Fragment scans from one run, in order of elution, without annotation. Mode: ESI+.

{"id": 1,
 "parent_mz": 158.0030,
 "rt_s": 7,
 "mz": [125.0023, 106.9917, 158.0026, 97.0074],
 "rel": [1.00, 0.28, 0.11, 0.09]}

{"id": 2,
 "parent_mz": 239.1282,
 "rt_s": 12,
 "mz": [202.0777, 203.0852, 239.1277, 89.0598, 179.1068, 221.1175, 163.0750, 193.1223, 153.1975],
 "rel": [1.00, 0.24, 0.21, 0.05, 0.05, 0.04, 0.04, 0.04, 0.03]}

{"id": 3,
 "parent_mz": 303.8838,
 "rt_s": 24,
 "mz": [202.0777, 226.8936, 208.8830, 280.8679, 203.0846, 190.8735, 298.8782, 220.8844, 303.8838],
 "rel": [1.00, 0.74, 0.43, 0.40, 0.21, 0.04, 0.04, 0.04, 0.03]}

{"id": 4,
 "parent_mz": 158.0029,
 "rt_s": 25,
 "mz": [125.0025, 106.9920, 158.0029, 97.0076, 78.9970],
 "rel": [1.00, 0.47, 0.13, 0.10, 0.06]}

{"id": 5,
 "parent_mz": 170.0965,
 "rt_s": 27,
 "mz": [170.0965, 147.0248, 165.0354, 147.0312, 119.0302, 129.0202, 137.0408, 128.0191, 165.0170, 87.9559, 92.0493, 129.0145, 146.0299, 110.0679, 100.0243, 166.9783, 147.0008, 107.9598],
 "rel": [1.00, 0.50, 0.22, 0.09, 0.09, 0.09, 0.08, 0.07, 0.06, 0.05, 0.04, 0.04, 0.03, 0.03, 0.02, 0.02, 0.02, 0.02]}

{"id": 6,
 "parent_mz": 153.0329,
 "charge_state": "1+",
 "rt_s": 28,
 "mz": [130.0169, 148.0274, 102.0219, 107.0008, 120.0325, 112.0062, 153.0328, 88.9902],
 "rel": [1.00, 0.28, 0.17, 0.09, 0.09, 0.08, 0.04, 0.04]}

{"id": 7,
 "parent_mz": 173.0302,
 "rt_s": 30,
 "mz": [150.0142, 122.0193, 132.0036, 149.9406, 173.0301],
 "rel": [1.00, 0.25, 0.16, 0.04, 0.04]}

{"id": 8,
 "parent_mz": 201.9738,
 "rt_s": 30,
 "mz": [148.0182, 130.0077, 97.0073, 143.0311, 191.9893, 120.0233, 78.9969, 113.0207, 201.9746, 196.9873, 168.9919, 178.9766],
 "rel": [1.00, 0.52, 0.26, 0.26, 0.11, 0.10, 0.10, 0.05, 0.04, 0.03, 0.03, 0.03]}

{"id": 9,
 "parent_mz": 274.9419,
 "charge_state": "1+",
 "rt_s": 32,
 "mz": [202.0777, 90.9766, 203.0849, 206.9544, 207.0350, 256.9805, 109.0814, 169.0972, 142.9477],
 "rel": [1.00, 0.85, 0.20, 0.14, 0.07, 0.04, 0.03, 0.03, 0.03]}

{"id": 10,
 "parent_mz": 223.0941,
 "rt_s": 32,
 "mz": [164.9206, 223.0942, 202.0777, 96.9218, 203.0843],
 "rel": [1.00, 0.20, 0.16, 0.08, 0.03]}

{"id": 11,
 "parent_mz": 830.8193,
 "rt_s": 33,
 "mz": [202.0777, 203.0844, 365.1064, 363.0331, 306.8527, 422.7691, 256.8205, 540.6826, 538.6866, 480.7289, 364.8101, 596.6474, 482.7265, 254.8247, 598.6404, 656.6046, 629.5760, 430.2204],
 "rel": [1.00, 0.24, 0.14, 0.10, 0.08, 0.08, 0.07, 0.06, 0.06, 0.06, 0.05, 0.04, 0.04, 0.04, 0.04, 0.04, 0.03, 0.03]}

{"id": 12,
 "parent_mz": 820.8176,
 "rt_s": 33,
 "mz": [202.0777, 203.0856, 210.2021, 719.4860, 788.8951, 217.8782, 89.0351, 758.2230, 272.9523, 283.1746, 384.1486, 544.0036],
 "rel": [1.00, 0.24, 0.04, 0.04, 0.04, 0.03, 0.03, 0.03, 0.03, 0.03, 0.03, 0.03]}

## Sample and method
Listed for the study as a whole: Synechococcus, environmental samples
MS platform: Orbitrap Exploris 480
Sample: method: Pos mode, MS2, Orbitrap Exploris 480, C18; material: marine DOM extract only
Title: DOM Interlab Ring Trial LCMS - Lab 26
Keywords: LCMS, DOM, Algal, Interlab
